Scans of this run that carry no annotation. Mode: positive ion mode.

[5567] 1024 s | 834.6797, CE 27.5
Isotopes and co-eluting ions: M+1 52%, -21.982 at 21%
mz = [834.6819, 754.6403, 544.4833, 431.5058, 383.8177, 184.0748, 91.9520]
relInt = [100.0, 1.3, 1.2, 1.0, 1.3, 3.7, 5.2]

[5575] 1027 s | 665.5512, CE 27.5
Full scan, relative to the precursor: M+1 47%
mz = [665.5482, 609.4824, 429.3713, 414.3868, 399.2541, 195.1029, 189.0925, 165.0907, 149.0970, 91.9527]
relInt = [83.6, 67.3, 57.3, 61.3, 31.6, 100.0, 80.8, 51.6, 99.7, 96.6]

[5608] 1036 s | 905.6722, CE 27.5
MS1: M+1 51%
mz = [778.6183, 654.6183, 570.6319, 498.1422, 330.2395, 184.0738, 146.9821, 91.9519, 86.0967, 62.9025]
relInt = [52.7, 100.0, 10.2, 10.6, 8.5, 13.4, 17.1, 37.6, 11.5, 6.8]

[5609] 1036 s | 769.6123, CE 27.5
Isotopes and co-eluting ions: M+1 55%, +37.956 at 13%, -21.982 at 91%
mz = [769.6140, 571.9946, 537.0865, 387.8933, 365.4170, 325.1147, 321.6825, 102.1128, 91.9499]
relInt = [100.0, 13.6, 12.2, 11.4, 12.0, 10.6, 13.9, 10.9, 40.9]

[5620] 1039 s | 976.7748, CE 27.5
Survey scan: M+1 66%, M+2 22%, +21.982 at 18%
mz = [729.3116, 617.5854, 116.0417, 91.9536, 91.9480, 85.1018]
relInt = [22.8, 100.0, 21.4, 69.3, 40.4, 48.4]

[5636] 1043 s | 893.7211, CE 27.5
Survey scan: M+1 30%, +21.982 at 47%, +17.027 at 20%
mz = [893.7148, 742.2061, 710.6119, 637.4787, 613.4768, 496.4756, 146.9824, 91.9533, 91.9480, 86.0966]
relInt = [100.0, 17.9, 26.0, 20.1, 42.8, 16.8, 63.2, 37.2, 27.4, 22.3]

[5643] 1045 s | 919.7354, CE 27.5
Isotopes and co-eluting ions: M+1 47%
mz = [919.7357, 804.8312, 792.6207, 785.9147, 668.6277, 639.4919, 319.2245, 91.9551, 91.9489, 86.0967]
relInt = [100.0, 6.7, 19.3, 6.8, 31.4, 24.2, 7.2, 12.3, 19.9, 8.2]

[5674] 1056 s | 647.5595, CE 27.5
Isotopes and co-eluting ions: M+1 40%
mz = [647.5593, 559.6892, 516.4512, 352.9944, 319.3481, 91.9541, 91.9479, 81.0750]
relInt = [100.0, 8.1, 8.1, 7.6, 7.7, 22.1, 16.9, 6.3]

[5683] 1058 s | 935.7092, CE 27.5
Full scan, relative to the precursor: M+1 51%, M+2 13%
mz = [285.1674, 183.8354, 97.0719, 91.9521]
relInt = [22.6, 19.4, 17.5, 100.0]

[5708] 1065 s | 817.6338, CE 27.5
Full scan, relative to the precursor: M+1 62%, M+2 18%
mz = [817.6246, 518.9975, 232.2730, 185.0769, 184.0739, 145.1292, 143.9068, 124.9845, 91.9517, 91.8822]
relInt = [18.8, 10.0, 9.6, 16.6, 100.0, 9.5, 8.1, 7.4, 29.4, 8.3]

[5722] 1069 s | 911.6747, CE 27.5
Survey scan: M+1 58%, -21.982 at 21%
mz = [911.6780, 471.4778, 384.3712, 289.1788, 108.1443, 95.0314, 91.9528]
relInt = [43.0, 28.5, 22.8, 85.4, 25.2, 20.7, 100.0]

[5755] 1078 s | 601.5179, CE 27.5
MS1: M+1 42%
mz = [601.5173, 542.5218, 398.7724, 221.8757, 121.1014, 97.1019, 95.0861, 91.9510, 83.0858, 81.0703]
relInt = [39.9, 30.9, 32.5, 25.9, 37.7, 39.5, 76.0, 100.0, 34.2, 56.4]

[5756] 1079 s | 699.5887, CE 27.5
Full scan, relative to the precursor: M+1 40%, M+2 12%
mz = [699.5906, 256.2520, 132.8298, 121.8480, 107.0745, 52.0679]
relInt = [100.0, 26.7, 29.6, 26.6, 24.8, 22.3]

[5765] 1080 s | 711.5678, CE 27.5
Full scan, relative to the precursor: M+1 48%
mz = [711.5685, 663.9324, 439.2609, 401.4263, 378.4097, 343.2266, 327.2289, 325.2152, 324.2976, 91.9491]
relInt = [98.9, 43.4, 38.7, 38.7, 36.2, 100.0, 46.5, 44.3, 38.6, 40.5]

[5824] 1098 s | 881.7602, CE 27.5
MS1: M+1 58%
mz = [881.7476, 599.4997, 525.4678, 261.2227, 192.8139, 184.0740, 164.1154, 95.0858, 91.9527, 91.9472]
relInt = [14.7, 20.8, 17.4, 19.2, 11.2, 100.0, 10.3, 12.1, 43.3, 17.3]

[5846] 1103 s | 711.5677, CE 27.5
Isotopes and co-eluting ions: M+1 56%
mz = [711.5637, 455.3021, 400.1642, 381.2381, 372.8331, 343.2250, 325.2141, 197.0817, 91.9537, 91.9474]
relInt = [58.1, 26.2, 23.8, 24.4, 28.6, 82.9, 42.0, 23.0, 100.0, 28.5]

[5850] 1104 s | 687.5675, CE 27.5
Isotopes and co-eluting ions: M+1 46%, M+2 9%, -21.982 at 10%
mz = [642.3889, 319.2261, 303.2307, 235.9635, 91.9545, 91.9488]
relInt = [31.3, 61.9, 100.0, 33.8, 67.7, 67.3]

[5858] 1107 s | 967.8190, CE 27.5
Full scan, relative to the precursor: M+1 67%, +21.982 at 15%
mz = [184.0739, 91.9534, 86.0968]
relInt = [100.0, 5.2, 7.4]

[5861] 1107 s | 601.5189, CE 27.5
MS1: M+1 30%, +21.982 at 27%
mz = [601.5271, 378.4109, 357.3059, 177.8082, 95.0859, 91.9541, 91.9490, 81.0701]
relInt = [73.5, 59.1, 59.0, 55.4, 86.8, 73.2, 100.0, 88.4]

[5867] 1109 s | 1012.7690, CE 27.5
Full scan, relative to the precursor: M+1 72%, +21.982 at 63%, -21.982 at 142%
mz = [731.4939, 650.4531, 633.5190, 495.0380, 402.2384, 260.8493, 120.9666, 91.9519]
relInt = [35.9, 25.6, 44.4, 24.9, 60.6, 21.3, 75.2, 100.0]

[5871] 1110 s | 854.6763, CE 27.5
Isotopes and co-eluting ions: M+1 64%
mz = [684.3537, 569.3558, 536.9002, 91.9552, 91.9489, 60.0561]
relInt = [31.8, 42.2, 30.0, 61.5, 100.0, 91.4]

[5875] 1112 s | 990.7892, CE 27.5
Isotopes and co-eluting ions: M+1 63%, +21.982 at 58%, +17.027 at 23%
mz = [974.7200, 310.3102, 282.2804, 173.1901, 91.9523]
relInt = [6.6, 26.0, 100.0, 4.7, 13.7]

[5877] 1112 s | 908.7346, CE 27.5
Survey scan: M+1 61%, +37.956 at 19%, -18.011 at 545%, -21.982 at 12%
mz = [339.2911, 320.9502, 184.0747, 91.9508, 81.0703, 67.0545]
relInt = [95.9, 36.0, 52.8, 100.0, 46.9, 38.8]

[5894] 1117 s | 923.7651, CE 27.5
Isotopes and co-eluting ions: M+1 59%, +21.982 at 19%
mz = [923.7719, 643.5218, 641.5122, 598.4120, 454.5525, 397.7296, 301.6893, 184.0748, 91.9538, 91.9475]
relInt = [100.0, 12.2, 15.7, 8.7, 8.7, 8.0, 9.0, 17.1, 29.9, 17.2]

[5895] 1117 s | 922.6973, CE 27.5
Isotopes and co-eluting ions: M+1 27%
mz = [549.1158, 375.1062, 354.2222, 239.2735, 225.7638, 193.1290, 184.0743, 121.1022, 91.9525]
relInt = [22.8, 23.6, 25.3, 22.7, 21.4, 23.6, 87.6, 21.1, 100.0]

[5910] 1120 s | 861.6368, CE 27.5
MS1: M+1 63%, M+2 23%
mz = [466.2018, 408.1388, 388.4240, 184.0742, 91.9535, 91.9480]
relInt = [35.7, 30.5, 31.7, 77.3, 100.0, 51.8]

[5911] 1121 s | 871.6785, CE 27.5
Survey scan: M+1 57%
mz = [871.6810, 593.4532, 556.4134, 545.4478, 505.8721, 425.2449, 241.7265, 190.0839, 184.0740, 91.9515]
relInt = [100.0, 27.6, 24.0, 21.8, 22.4, 24.3, 23.2, 23.3, 31.9, 85.9]

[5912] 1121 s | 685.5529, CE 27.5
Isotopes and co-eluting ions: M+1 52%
mz = [685.5523, 643.1144, 520.1649, 405.0818, 317.2096, 231.8063, 91.9529, 69.0994, 62.0146, 51.9338]
relInt = [51.9, 7.1, 5.4, 5.5, 100.0, 6.0, 24.1, 5.5, 5.6, 4.6]

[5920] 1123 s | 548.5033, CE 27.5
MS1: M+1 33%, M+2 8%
mz = [157.3925, 91.9499, 91.3798, 86.0075, 78.7329, 57.6024, 51.1419]
relInt = [85.1, 100.0, 75.0, 71.7, 72.0, 74.6, 72.6]

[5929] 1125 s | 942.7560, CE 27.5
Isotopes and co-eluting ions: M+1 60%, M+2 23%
mz = [746.5182, 700.5280, 623.5071, 454.7314, 184.0748, 95.0860, 91.9491, 91.0549, 81.0703, 67.0547]
relInt = [33.8, 34.4, 34.4, 33.8, 57.4, 56.2, 100.0, 54.3, 74.3, 51.7]

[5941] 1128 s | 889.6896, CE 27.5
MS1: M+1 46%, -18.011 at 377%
mz = [889.6936, 607.4364, 466.0951, 345.1150, 303.1345, 289.1782, 270.9452, 91.9535, 91.9487, 71.9419]
relInt = [92.6, 16.4, 9.6, 10.6, 10.3, 100.0, 9.7, 21.5, 13.2, 9.2]

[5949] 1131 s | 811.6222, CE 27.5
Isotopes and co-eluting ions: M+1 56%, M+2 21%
mz = [695.5633, 659.7475, 184.0738, 116.9029, 102.0871, 91.9536]
relInt = [15.9, 14.0, 100.0, 11.7, 11.2, 43.3]

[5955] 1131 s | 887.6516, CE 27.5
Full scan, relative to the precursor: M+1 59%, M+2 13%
mz = [531.8711, 234.3822, 184.0731, 95.6192, 91.9524, 63.0997]
relInt = [18.3, 21.3, 31.6, 16.7, 100.0, 16.2]

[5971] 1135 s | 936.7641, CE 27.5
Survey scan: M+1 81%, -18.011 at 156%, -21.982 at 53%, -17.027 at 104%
mz = [779.3325, 623.5094, 425.9729, 337.2738, 115.1146, 95.0857, 91.9544, 91.9484, 81.0702]
relInt = [52.0, 51.5, 39.0, 62.7, 37.4, 48.9, 78.9, 100.0, 59.5]

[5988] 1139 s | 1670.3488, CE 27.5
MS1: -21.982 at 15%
mz = [1530.1343, 871.6855, 821.6700, 660.6810, 490.9582, 237.0253]
relInt = [21.6, 100.0, 32.0, 16.6, 14.4, 12.3]

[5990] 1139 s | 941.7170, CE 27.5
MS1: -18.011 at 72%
mz = [941.7205, 704.6931, 667.0119, 647.5056, 638.8101, 319.2260, 317.2094, 276.2653, 91.9498, 78.0691]
relInt = [100.0, 14.3, 15.0, 15.9, 16.1, 24.5, 94.8, 13.9, 51.6, 11.8]

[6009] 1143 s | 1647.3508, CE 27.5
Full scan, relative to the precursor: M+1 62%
mz = [1343.4958, 1053.5740, 848.6998, 847.6880, 821.6685, 567.4438, 566.1520, 409.9389, 296.0570, 184.9816]
relInt = [54.7, 48.9, 66.7, 45.8, 100.0, 46.4, 42.7, 45.4, 33.8, 35.0]

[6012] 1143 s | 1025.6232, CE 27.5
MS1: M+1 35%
mz = [891.9843, 449.5414, 368.6895, 344.8604, 224.7629, 158.9651, 131.9542, 91.9518, 90.9769, 77.0384]
relInt = [39.3, 33.5, 35.5, 34.7, 32.8, 90.1, 31.9, 100.0, 79.1, 29.7]

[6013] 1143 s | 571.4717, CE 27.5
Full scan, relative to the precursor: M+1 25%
mz = [137.1081, 95.9287, 95.0857, 91.9546, 91.9492, 81.0703, 75.0818]
relInt = [43.9, 50.0, 55.0, 95.1, 100.0, 71.9, 46.9]

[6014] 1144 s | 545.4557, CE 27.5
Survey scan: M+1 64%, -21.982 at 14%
mz = [529.3080, 256.8345, 228.9218, 191.9234, 166.0121, 141.1005, 109.1015, 91.9527, 91.9478, 67.0545]
relInt = [49.8, 54.2, 51.9, 45.6, 50.0, 47.0, 70.5, 100.0, 49.7, 71.7]

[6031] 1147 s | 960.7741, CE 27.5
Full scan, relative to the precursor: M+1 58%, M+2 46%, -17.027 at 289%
mz = [670.9643, 357.0713, 323.8812, 190.1558, 122.8582, 91.9493]
relInt = [56.1, 48.5, 45.2, 38.7, 38.8, 100.0]

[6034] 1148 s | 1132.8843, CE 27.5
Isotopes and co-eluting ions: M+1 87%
mz = [779.1240, 658.0070, 544.4730, 451.8642, 282.1691, 218.1662, 205.1397, 184.0740, 182.1985, 91.9527]
relInt = [4.3, 5.1, 4.4, 4.1, 4.7, 4.3, 4.5, 100.0, 4.9, 21.2]

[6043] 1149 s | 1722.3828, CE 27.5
mz = [1305.5201, 1272.6429, 924.7169, 923.7136, 822.6730, 821.6678, 471.7406, 297.6339, 266.8737, 160.4846]
relInt = [26.2, 28.2, 64.5, 100.0, 28.1, 43.5, 19.6, 16.7, 18.9, 13.6]

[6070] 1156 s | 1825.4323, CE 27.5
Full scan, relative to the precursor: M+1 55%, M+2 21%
mz = [924.7050, 923.7153, 619.4747, 247.0847, 244.7410, 218.5043, 188.1418]
relInt = [49.7, 100.0, 26.8, 7.8, 8.7, 6.9, 6.3]

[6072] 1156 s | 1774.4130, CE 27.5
mz = [930.8436, 924.7158, 923.7187, 874.7085, 873.7061, 665.0214, 619.4760, 459.5739, 226.0220, 172.4864]
relInt = [18.5, 55.2, 100.0, 33.5, 44.3, 13.0, 33.9, 14.3, 11.0, 8.6]

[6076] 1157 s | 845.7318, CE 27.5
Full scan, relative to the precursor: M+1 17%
mz = [779.4135, 503.4281, 234.0997, 216.0331, 91.9528, 91.0152, 81.0702]
relInt = [31.0, 31.2, 27.6, 38.0, 100.0, 31.6, 54.3]

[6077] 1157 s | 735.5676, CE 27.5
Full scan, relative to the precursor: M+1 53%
mz = [735.5650, 454.6584, 367.2247, 205.1226, 142.9410, 120.1376, 118.9876, 91.9517]
relInt = [37.3, 14.1, 100.0, 11.7, 11.2, 10.8, 11.6, 36.8]

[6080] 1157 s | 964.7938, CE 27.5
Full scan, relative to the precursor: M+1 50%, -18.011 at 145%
mz = [840.1259, 795.3697, 636.5060, 601.5209, 547.6516, 433.2002, 255.7456, 241.1440, 91.9512, 81.0700]
relInt = [21.2, 25.2, 21.0, 35.5, 23.0, 21.0, 22.8, 25.0, 100.0, 21.3]

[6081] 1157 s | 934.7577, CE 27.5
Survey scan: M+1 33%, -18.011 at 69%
mz = [803.2524, 582.2106, 240.9671, 91.9528, 66.9837]
relInt = [35.4, 38.3, 48.4, 100.0, 30.8]

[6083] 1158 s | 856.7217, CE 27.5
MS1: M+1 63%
mz = [806.7417, 797.4053, 602.9641, 589.8853, 478.8096, 371.9507, 184.0741, 91.9544, 91.9484, 81.0705]
relInt = [43.6, 57.2, 53.3, 44.2, 49.8, 46.0, 100.0, 89.4, 83.5, 41.7]

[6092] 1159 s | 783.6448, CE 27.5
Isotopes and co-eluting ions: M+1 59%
mz = [783.6422, 226.0581, 184.0736, 91.9520, 91.9047, 81.9429, 66.0573]
relInt = [48.4, 21.6, 99.6, 100.0, 19.4, 18.8, 15.8]

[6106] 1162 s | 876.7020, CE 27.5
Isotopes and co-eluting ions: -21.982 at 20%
mz = [876.6975, 184.0739, 175.7977, 106.0696, 101.8585, 91.9532, 72.0503]
relInt = [62.3, 82.4, 21.9, 21.3, 21.7, 100.0, 18.8]

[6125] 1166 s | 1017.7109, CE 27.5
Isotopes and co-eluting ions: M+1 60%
mz = [949.7288, 669.4838, 645.4875, 623.5024, 337.2742, 91.9543, 91.9484]
relInt = [100.0, 9.7, 36.4, 9.7, 5.7, 5.6, 4.8]

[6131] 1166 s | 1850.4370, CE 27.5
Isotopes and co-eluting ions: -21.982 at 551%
mz = [1405.8955, 950.7310, 949.7239, 923.7187, 801.2932, 645.4866, 619.4798, 591.7223, 327.2302, 242.5824]
relInt = [23.2, 48.1, 73.9, 100.0, 15.9, 31.5, 14.1, 14.5, 18.9, 10.7]

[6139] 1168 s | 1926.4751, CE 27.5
mz = [1000.7513, 999.7445, 950.7323, 949.7307, 747.2603, 695.5037, 679.0481, 669.4877, 645.4901, 256.5830]
relInt = [49.8, 100.0, 26.2, 59.0, 17.7, 18.0, 15.4, 40.3, 31.2, 13.5]

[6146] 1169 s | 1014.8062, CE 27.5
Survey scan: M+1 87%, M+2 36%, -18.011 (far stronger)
mz = [807.6768, 722.2363, 692.9234, 691.4857, 273.1481, 246.2066, 230.2600, 196.8559, 91.9530, 88.0758]
relInt = [24.2, 29.1, 24.0, 23.2, 23.5, 20.9, 22.4, 24.8, 100.0, 41.6]

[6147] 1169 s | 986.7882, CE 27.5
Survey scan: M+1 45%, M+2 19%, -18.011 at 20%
mz = [678.4227, 651.1711, 438.8859, 401.7316, 342.0399, 238.1420, 91.9521]
relInt = [26.9, 22.1, 21.9, 19.5, 19.3, 21.6, 100.0]

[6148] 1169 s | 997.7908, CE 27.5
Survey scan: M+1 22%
mz = [184.0738, 145.1014, 119.0860, 107.0859, 95.0858, 93.0703, 91.9533, 91.9481, 91.0544, 81.0701]
relInt = [62.0, 62.8, 93.5, 77.9, 100.0, 71.8, 88.1, 65.3, 80.7, 96.1]

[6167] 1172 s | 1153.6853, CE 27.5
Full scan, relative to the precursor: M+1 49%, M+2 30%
mz = [949.7170, 767.5215, 546.6785, 226.9521, 176.7928, 158.9641, 142.1663, 104.8553, 91.9528, 90.9769]
relInt = [23.1, 16.6, 19.2, 35.0, 15.9, 100.0, 16.0, 16.0, 76.8, 94.3]

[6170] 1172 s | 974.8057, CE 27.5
mz = [936.9796, 847.4019, 646.4850, 392.4709, 383.0181, 253.7700, 104.9490, 91.9531]
relInt = [21.5, 23.5, 26.5, 20.0, 18.8, 20.5, 19.1, 100.0]

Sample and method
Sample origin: Mus musculus
Instrument: Thermo Q Exactive Orbitrap
Treatment: vehicle
Medium: high-fat diet
Material: blood plasma
Sample: sample source: Plasma; diet: HFD; chromatography: Reversed phase; Thermo Acclaim C30 (150 x 2.1mm,3um)
Study: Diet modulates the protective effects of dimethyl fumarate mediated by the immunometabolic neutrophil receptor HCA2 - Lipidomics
